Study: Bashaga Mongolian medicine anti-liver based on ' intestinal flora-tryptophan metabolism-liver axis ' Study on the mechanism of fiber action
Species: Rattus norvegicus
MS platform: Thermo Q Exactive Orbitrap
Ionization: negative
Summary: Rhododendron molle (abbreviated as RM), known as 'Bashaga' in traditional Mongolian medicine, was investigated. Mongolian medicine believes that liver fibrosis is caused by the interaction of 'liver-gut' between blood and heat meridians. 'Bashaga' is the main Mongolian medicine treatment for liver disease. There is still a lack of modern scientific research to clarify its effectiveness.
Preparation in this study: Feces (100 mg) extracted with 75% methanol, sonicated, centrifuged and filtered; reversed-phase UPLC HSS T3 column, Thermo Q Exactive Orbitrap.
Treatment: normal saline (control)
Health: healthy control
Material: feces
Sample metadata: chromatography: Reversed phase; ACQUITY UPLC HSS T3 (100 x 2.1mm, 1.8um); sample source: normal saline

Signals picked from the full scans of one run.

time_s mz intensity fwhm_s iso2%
387 740.3703 3.6e4 15 -
387 243.7549 3.3e4 41 -
387 421.7972 1.6e4 24 -
389 445.2962 2.5e5 11 -
389 641.4631 2.5e5 33 -
389 723.3801 2.0e5 11 -
389 255.8220 1.9e5 96 -
389 257.8191 1.9e5 155 -
389 482.2525 1.5e5 9 -
389 205.8390 1.2e5 61 -
389 209.9485 1.2e5 100 -
391 511.3042 3.4e5 30 -
391 621.4009 1.5e5 9 -
391 497.2943 8.8e4 22 -
391 221.8419 7.4e4 52 -
391 639.4475 6.6e4 48 -
391 341.8363 5.9e4 26 -
391 311.1687 5.2e4 61 -
391 527.3026 3.1e4 15 -
391 369.8428 1.5e4 24 -
391 289.7954 1.4e4 20 -
391 188.9412 1.3e4 13 -
391 249.8918 1.2e4 20 -
393 877.5320 4.1e5 9 -
393 213.9160 4.0e5 87 -
393 523.2403 4.0e5 9 -
393 391.2161 1.5e5 11 -
393 176.8360 1.3e5 109 -
393 241.2165 1.3e5 17 -
393 543.2577 1.1e5 7 -
393 581.1698 1.1e5 9 -
393 544.2648 1.1e5 7 -
393 493.3539 9.3e4 13 -
393 899.5131 9.0e4 11 -
393 555.1765 8.3e4 17 -
393 684.1174 7.8e4 13 -
393 496.2213 7.6e4 17 -
393 606.1731 6.9e4 9 -
393 584.1923 6.1e4 17 -
393 583.1837 5.0e4 13 -
393 528.1579 4.8e4 13 -
393 539.3587 4.1e4 39 -
393 553.3193 3.7e4 20 -
393 577.2064 2.9e4 13 -
393 363.8760 2.8e4 13 -
393 479.3740 2.1e4 15 -
395 500.2785 3.5e5 9 -
395 473.3636 1.8e5 9 -
395 249.1494 1.1e5 13 -
395 537.2889 9.7e4 9 -
395 371.1897 8.6e4 9 -
395 487.3069 6.8e4 13 -
395 263.1654 6.1e4 7 -
395 443.2805 5.5e4 7 -
395 489.3583 4.8e4 13 -
395 517.3165 4.1e4 9 -
395 241.8858 3.7e4 46 -
395 343.2487 3.7e4 9 -
395 259.8774 3.6e4 13 -
395 396.7885 3.0e4 33 -
395 149.0233 3.0e4 22 -
395 218.8680 2.9e4 57 -
395 252.8294 1.5e4 50 -
397 323.2227 2.7e5 9 -
397 345.2104 1.4e5 11 -
397 237.2221 1.3e5 9 -
397 448.0874 1.1e5 9 -
397 259.8162 8.4e4 91 -
397 512.3073 8.2e4 30 -
397 685.3641 4.9e4 30 -
397 335.8621 4.1e4 24 -
397 100.9521 4.0e4 20 -
397 299.8243 3.7e4 52 -
397 316.8145 3.6e4 61 -
397 244.8965 3.4e4 11 -
397 161.8489 3.4e4 15 -
397 163.8459 3.2e4 15 -
397 225.8969 3.2e4 13 -
397 275.9060 3.1e4 24 -
397 952.5939 3.0e4 13 -
397 250.8581 2.7e4 15 -
400 335.2229 3.6e5 9 -
400 453.3010 2.8e5 7 -
400 308.8641 2.6e5 183 -
400 415.2700 1.3e5 11 -
400 353.8486 1.1e5 54 -
400 554.7186 1.1e5 57 -
400 325.8542 1.0e5 57 -
400 333.2074 8.0e4 15 -
400 408.7885 6.9e4 150 -
400 341.2333 6.1e4 11 -
400 321.8721 5.2e4 9 -
400 492.7711 5.0e4 48 -
400 448.3152 4.4e4 9 -
400 145.9407 4.2e4 61 -
400 296.8512 4.0e4 22 -
400 217.8652 3.9e4 22 -
400 232.8584 3.6e4 61 -
400 404.8461 2.9e4 24 -
400 194.9236 2.7e4 22 -
400 211.9208 2.5e4 13 -
400 260.8627 2.2e4 15 -
400 113.0231 2.0e4 13 -
400 246.8639 1.9e4 13 -
400 340.8362 1.8e4 11 -
402 588.3306 4.2e5 7 -
402 479.3014 3.4e5 9 -
402 433.2959 1.4e5 9 -
402 515.3046 7.8e4 13 -
402 511.2746 5.5e4 9 -
402 226.9085 3.3e4 9 -
402 242.8871 2.9e4 33 -
402 173.9253 2.3e4 13 -
402 211.9461 2.1e4 20 -
402 217.8773 2.1e4 13 -
404 485.3272 2.5e5 9 -
404 285.2071 2.1e5 9 -
404 144.9422 1.7e5 194 -
404 347.2227 8.3e4 11 -
404 203.7984 6.2e4 46 -
404 735.4447 5.7e4 26 -
404 356.0471 4.9e4 30 -
404 637.4312 3.2e4 26 -
404 326.9032 2.6e4 44 -
406 508.2000 2.8e5 7 -
406 434.2674 1.7e5 9 -
406 457.3324 1.6e5 9 -
406 153.8989 1.3e5 140 -
406 132.8990 7.1e4 17 -
406 385.2232 6.8e4 9 -
406 146.0236 6.5e4 89 -
406 127.0137 6.5e4 111 -
406 122.0235 5.2e4 28 -
408 637.1399 4.1e5 9 -
408 534.1924 3.8e5 9 -
408 459.3481 3.2e5 6 -
408 559.1973 2.8e5 9 -
408 536.2071 2.7e5 9 -
408 516.1498 2.6e5 11 -
408 537.2147 2.5e5 9 -
408 489.2151 2.4e5 9 -
408 539.2162 2.4e5 9 -
408 532.2135 2.4e5 9 -
408 449.2440 2.2e5 11 43
408 407.1162 2.1e5 6 -
408 106.0398 1.8e5 9 -
408 518.1467 1.4e5 9 -
408 654.1299 1.4e5 11 -
408 626.3330 1.4e5 9 -
408 527.2607 1.1e5 9 -
408 521.2436 9.3e4 9 -
408 475.2470 8.9e4 9 -
408 337.2058 8.9e4 9 -
408 185.8649 7.9e4 9 -
408 477.2660 7.4e4 9 -
408 450.3310 7.3e4 9 -
408 634.2467 5.0e4 11 -
408 602.3094 4.7e4 11 -
408 357.2285 3.5e4 13 -
408 166.0218 1.8e4 22 -
410 552.1272 3.4e5 11 -
410 313.2384 2.9e5 11 -
410 554.1238 2.8e5 9 -
410 470.0299 2.5e5 9 -
410 643.3231 2.3e5 17 -
410 135.8937 2.1e5 13 -
410 196.8106 2.1e5 46 -
410 265.2173 1.7e5 13 -
410 390.1140 1.5e5 9 -
410 177.8440 7.7e4 20 -
410 612.3294 7.6e4 9 -
410 179.8410 7.1e4 11 -
410 950.5798 6.6e4 22 -
410 137.8908 5.8e4 13 -
410 229.1806 5.7e4 9 -
410 505.3164 5.6e4 15 -
410 220.8341 5.5e4 20 -
410 180.8303 5.5e4 35 -
410 495.2756 5.2e4 17 -
410 453.3219 4.9e4 17 -
410 241.7578 4.2e4 26 -
410 494.1060 2.6e4 20 -
410 467.3022 2.6e4 11 -
413 489.1948 2.9e5 6 -
413 457.2573 2.4e5 6 -
413 435.2750 2.2e5 11 -
413 277.1808 1.8e5 6 -
413 178.9150 1.2e5 129 -
413 143.9379 9.2e4 135 -
413 438.0227 5.0e4 11 -
413 483.2559 4.7e4 6 -
413 440.0196 3.7e4 9 -
413 279.8484 3.1e4 50 -
415 699.3806 3.8e5 9 -
415 262.8583 1.6e5 98 -
415 293.2123 1.4e5 13 -
415 474.2626 7.9e4 7 -
415 494.2524 7.0e4 9 -
415 409.2362 2.6e4 22 -
417 461.3276 3.0e5 9 -
